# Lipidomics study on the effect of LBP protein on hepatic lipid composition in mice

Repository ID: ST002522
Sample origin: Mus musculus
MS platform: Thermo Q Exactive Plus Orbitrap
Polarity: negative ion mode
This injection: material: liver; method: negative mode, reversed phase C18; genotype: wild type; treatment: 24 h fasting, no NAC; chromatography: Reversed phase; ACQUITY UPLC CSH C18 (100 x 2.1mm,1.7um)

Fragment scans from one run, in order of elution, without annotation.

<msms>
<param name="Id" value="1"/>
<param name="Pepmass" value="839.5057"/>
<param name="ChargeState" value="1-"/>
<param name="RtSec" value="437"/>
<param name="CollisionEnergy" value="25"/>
<mz_array>279.2329 281.2483 283.2430 301.2303 303.2334 304.2362 327.2317 328.2373 771.5189 789.5247</mz_array>
<intensity_array>96.2 94.2 3.3 3.4 17.3 12.1 9.2 7.6 100.0 4.0</intensity_array>
</msms>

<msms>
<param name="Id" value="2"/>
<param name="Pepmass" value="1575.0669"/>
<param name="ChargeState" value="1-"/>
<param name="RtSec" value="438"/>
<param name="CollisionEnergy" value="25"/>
<mz_array>279.2329 280.2354 281.2484 281.2813 301.2148 452.1870 653.5504 770.5141 771.5188 1058.2791</mz_array>
<intensity_array>100.0 5.4 95.6 8.1 5.3 5.7 4.7 7.0 85.5 4.7</intensity_array>
</msms>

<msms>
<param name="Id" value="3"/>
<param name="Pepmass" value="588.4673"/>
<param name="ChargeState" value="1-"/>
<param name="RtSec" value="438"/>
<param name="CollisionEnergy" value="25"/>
<mz_array>147.1122 588.4667</mz_array>
<intensity_array>1.1 100.0</intensity_array>
</msms>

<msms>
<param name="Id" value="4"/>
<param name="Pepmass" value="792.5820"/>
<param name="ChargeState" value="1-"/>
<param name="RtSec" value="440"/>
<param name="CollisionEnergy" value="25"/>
<mz_array>88.0638 88.0705 198.1389 269.2125 301.2244 732.5198 792.5823</mz_array>
<intensity_array>3.5 0.7 1.3 1.0 0.9 0.7 100.0</intensity_array>
</msms>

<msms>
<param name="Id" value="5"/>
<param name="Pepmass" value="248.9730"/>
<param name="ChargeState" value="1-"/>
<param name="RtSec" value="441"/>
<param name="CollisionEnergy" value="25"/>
<mz_array>112.9844 248.9730</mz_array>
<intensity_array>1.3 100.0</intensity_array>
</msms>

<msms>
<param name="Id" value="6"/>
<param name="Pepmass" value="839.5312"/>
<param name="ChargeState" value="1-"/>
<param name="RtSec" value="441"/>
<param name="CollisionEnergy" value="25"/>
<mz_array>75.0076 113.0233 175.0239 279.2327 281.2484 283.2426 327.2327 529.3020 771.5179 839.5324</mz_array>
<intensity_array>10.3 22.6 7.7 86.9 44.1 6.6 16.3 8.2 49.9 100.0</intensity_array>
</msms>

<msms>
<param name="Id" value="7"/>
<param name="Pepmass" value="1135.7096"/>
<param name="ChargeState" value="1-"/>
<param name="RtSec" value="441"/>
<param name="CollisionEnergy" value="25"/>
<mz_array>205.1593 301.2144 521.2699 615.3539 657.3653 669.3685 875.5328 917.5411 929.5420 1135.7089</mz_array>
<intensity_array>6.1 7.1 3.0 9.7 11.1 3.1 36.9 13.8 3.6 100.0</intensity_array>
</msms>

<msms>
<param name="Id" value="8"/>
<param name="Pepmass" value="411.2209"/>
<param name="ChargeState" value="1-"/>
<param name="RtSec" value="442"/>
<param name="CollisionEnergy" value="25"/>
<mz_array>99.9246 100.9326 115.9196 116.9275 144.9074 301.1989 301.2346 367.2320 399.2214 411.2208</mz_array>
<intensity_array>5.4 2.0 4.1 15.1 2.1 1.6 4.6 2.8 2.1 100.0</intensity_array>
</msms>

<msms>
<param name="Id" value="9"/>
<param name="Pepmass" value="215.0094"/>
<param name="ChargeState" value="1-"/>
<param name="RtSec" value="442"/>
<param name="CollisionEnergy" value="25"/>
<mz_array>214.9595 215.0093 215.0570 215.1276</mz_array>
<intensity_array>0.7 100.0 0.5 0.8</intensity_array>
</msms>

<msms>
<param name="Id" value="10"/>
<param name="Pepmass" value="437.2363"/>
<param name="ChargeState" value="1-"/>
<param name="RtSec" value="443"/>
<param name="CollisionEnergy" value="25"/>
<mz_array>99.9247 115.9194 116.9275 301.2017 301.2387 437.2363</mz_array>
<intensity_array>6.2 4.1 14.9 3.7 3.8 100.0</intensity_array>
</msms>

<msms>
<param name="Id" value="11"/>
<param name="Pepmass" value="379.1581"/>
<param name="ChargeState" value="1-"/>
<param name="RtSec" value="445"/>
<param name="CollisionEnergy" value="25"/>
<mz_array>99.9249 116.9278 174.9564 233.9299 379.1572</mz_array>
<intensity_array>20.7 31.8 10.2 6.7 100.0</intensity_array>
</msms>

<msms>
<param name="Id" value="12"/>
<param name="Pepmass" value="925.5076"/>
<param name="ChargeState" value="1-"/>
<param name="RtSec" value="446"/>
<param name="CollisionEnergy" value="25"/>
<mz_array>78.9578 152.9949 241.0119 255.2328 277.1218 303.2327 391.2262 553.2780 571.2916 857.5182</mz_array>
<intensity_array>2.1 8.3 9.4 9.5 3.0 13.0 8.4 7.6 2.3 100.0</intensity_array>
</msms>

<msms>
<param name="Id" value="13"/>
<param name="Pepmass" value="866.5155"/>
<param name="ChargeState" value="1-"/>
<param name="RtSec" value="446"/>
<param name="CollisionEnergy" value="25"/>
<mz_array>112.9847 210.9044 272.7945 275.0879 279.2329 280.2362 301.2160</mz_array>
<intensity_array>100.0 5.0 4.2 5.2 8.2 5.2 16.4</intensity_array>
</msms>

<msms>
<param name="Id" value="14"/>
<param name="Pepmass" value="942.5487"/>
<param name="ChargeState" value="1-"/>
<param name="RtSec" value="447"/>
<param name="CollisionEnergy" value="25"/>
<mz_array>110.9504 112.9846 122.8923 178.1761 229.2336 279.2332 295.0092 857.5138 858.5233</mz_array>
<intensity_array>3.0 100.0 3.2 2.6 5.1 2.8 2.8 9.5 9.6</intensity_array>
</msms>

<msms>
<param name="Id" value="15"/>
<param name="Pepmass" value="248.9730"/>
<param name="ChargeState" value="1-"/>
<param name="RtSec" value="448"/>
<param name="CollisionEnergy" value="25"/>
<mz_array>99.9245 248.9730</mz_array>
<intensity_array>0.5 100.0</intensity_array>
</msms>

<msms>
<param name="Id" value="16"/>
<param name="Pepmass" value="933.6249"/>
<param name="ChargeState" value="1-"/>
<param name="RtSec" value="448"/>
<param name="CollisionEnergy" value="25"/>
<mz_array>130.0321 146.0815 217.1194 259.1117 277.1226 301.2372 626.5112 627.5034 686.5226 887.6138</mz_array>
<intensity_array>3.7 13.0 6.8 2.8 100.0 2.0 2.0 5.1 8.4 4.4</intensity_array>
</msms>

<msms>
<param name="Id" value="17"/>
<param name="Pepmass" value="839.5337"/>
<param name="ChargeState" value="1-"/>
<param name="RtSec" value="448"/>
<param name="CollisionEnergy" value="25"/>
<mz_array>75.0075 113.0234 279.2329 281.2483 283.2438 303.2329 327.2321 529.3026 771.5153 839.5314</mz_array>
<intensity_array>8.9 13.0 46.4 7.8 4.7 5.6 15.9 8.0 8.8 100.0</intensity_array>
</msms>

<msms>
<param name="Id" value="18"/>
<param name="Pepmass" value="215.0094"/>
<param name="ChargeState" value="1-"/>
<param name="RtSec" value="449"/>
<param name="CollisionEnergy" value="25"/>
<mz_array>214.9608 214.9701 215.0093 215.0481 215.0579 215.1272</mz_array>
<intensity_array>0.8 0.5 100.0 0.6 0.6 1.0</intensity_array>
</msms>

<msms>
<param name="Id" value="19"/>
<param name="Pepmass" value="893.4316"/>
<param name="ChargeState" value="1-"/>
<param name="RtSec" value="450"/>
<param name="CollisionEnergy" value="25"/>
<mz_array>78.9580 179.8912 196.8932 236.9258 255.2344 301.2179 549.1924 802.3853 857.3984 875.4163</mz_array>
<intensity_array>25.7 27.3 17.3 19.0 28.7 36.2 54.4 25.9 44.8 100.0</intensity_array>
</msms>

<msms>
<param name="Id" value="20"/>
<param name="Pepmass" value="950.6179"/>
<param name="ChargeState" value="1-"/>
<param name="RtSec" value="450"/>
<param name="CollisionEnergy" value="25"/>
<mz_array>86.1054 105.0921 180.0596 301.2218 552.9288 922.7084</mz_array>
<intensity_array>24.1 28.9 24.0 100.0 30.1 30.1</intensity_array>
</msms>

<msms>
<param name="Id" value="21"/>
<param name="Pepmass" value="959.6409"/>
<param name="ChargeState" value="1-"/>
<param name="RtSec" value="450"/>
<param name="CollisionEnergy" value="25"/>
<mz_array>108.8475 208.1927 255.7759 266.0100 277.1227 278.2724 301.2258 313.3327</mz_array>
<intensity_array>15.1 16.7 13.7 14.4 100.0 14.7 53.6 14.5</intensity_array>
</msms>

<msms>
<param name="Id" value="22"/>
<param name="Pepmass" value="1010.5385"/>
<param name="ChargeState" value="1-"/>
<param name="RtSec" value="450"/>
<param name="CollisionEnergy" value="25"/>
<mz_array>112.9847 180.9726 243.9080 284.0041 990.5148</mz_array>
<intensity_array>100.0 9.0 6.2 6.8 6.8</intensity_array>
</msms>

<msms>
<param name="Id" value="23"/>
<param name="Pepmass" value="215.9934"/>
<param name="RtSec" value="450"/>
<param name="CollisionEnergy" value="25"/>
<mz_array>144.0081 215.9930</mz_array>
<intensity_array>1.9 100.0</intensity_array>
</msms>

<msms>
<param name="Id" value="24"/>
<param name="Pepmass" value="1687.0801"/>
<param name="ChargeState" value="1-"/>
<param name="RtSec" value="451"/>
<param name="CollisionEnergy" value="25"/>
<mz_array>78.9579 95.2790 152.9957 223.0013 241.0115 255.2327 303.2331 391.2258 553.2781 857.5188</mz_array>
<intensity_array>2.8 3.8 3.1 3.4 12.3 11.1 13.2 7.2 6.5 100.0</intensity_array>
</msms>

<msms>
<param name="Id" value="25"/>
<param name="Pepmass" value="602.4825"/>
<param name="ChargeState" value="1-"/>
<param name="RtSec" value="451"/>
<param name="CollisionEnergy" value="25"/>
<mz_array>82.8851 168.0489 211.2204 301.2198 301.2535 350.2391 534.6601 602.4828</mz_array>
<intensity_array>0.7 0.8 0.7 3.3 0.7 1.2 0.8 100.0</intensity_array>
</msms>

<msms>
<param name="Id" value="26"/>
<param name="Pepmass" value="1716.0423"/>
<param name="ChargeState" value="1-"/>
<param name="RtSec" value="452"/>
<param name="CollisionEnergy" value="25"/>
<mz_array>95.2798 152.9957 241.0118 255.2330 301.2353 303.2332 391.2245 553.2749 857.5169 858.5225</mz_array>
<intensity_array>5.3 6.1 18.3 17.6 9.2 18.4 9.5 9.9 100.0 91.9</intensity_array>
</msms>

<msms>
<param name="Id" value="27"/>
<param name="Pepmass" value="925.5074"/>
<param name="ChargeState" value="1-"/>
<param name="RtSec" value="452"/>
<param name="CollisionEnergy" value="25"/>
<mz_array>78.9579 152.9953 223.0006 241.0118 255.2323 303.2332 391.2257 553.2790 571.2894 857.5192</mz_array>
<intensity_array>2.0 7.5 2.1 11.0 8.6 11.9 8.1 5.8 2.0 100.0</intensity_array>
</msms>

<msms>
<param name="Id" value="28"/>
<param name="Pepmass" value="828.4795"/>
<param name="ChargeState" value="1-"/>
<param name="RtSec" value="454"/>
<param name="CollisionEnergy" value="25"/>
<mz_array>140.0109 253.2172 283.2432 304.2369 305.2397 327.2330 450.2654 760.4933 768.5377 828.4811</mz_array>
<intensity_array>6.1 69.8 35.9 10.0 6.6 100.0 15.8 86.0 13.7 15.3</intensity_array>
</msms>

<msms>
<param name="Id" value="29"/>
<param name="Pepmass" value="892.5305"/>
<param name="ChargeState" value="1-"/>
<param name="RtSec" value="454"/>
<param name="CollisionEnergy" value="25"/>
<mz_array>112.9846 175.8612 230.0873 253.2180 291.2729 303.2337 327.2346 568.6700 760.4937 892.5408</mz_array>
<intensity_array>100.0 2.4 2.8 6.0 3.0 4.3 5.1 2.9 4.0 5.3</intensity_array>
</msms>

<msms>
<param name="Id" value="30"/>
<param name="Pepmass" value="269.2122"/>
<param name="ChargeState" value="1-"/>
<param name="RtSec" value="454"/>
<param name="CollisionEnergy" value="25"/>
<mz_array>225.2222 269.2121</mz_array>
<intensity_array>3.7 100.0</intensity_array>
</msms>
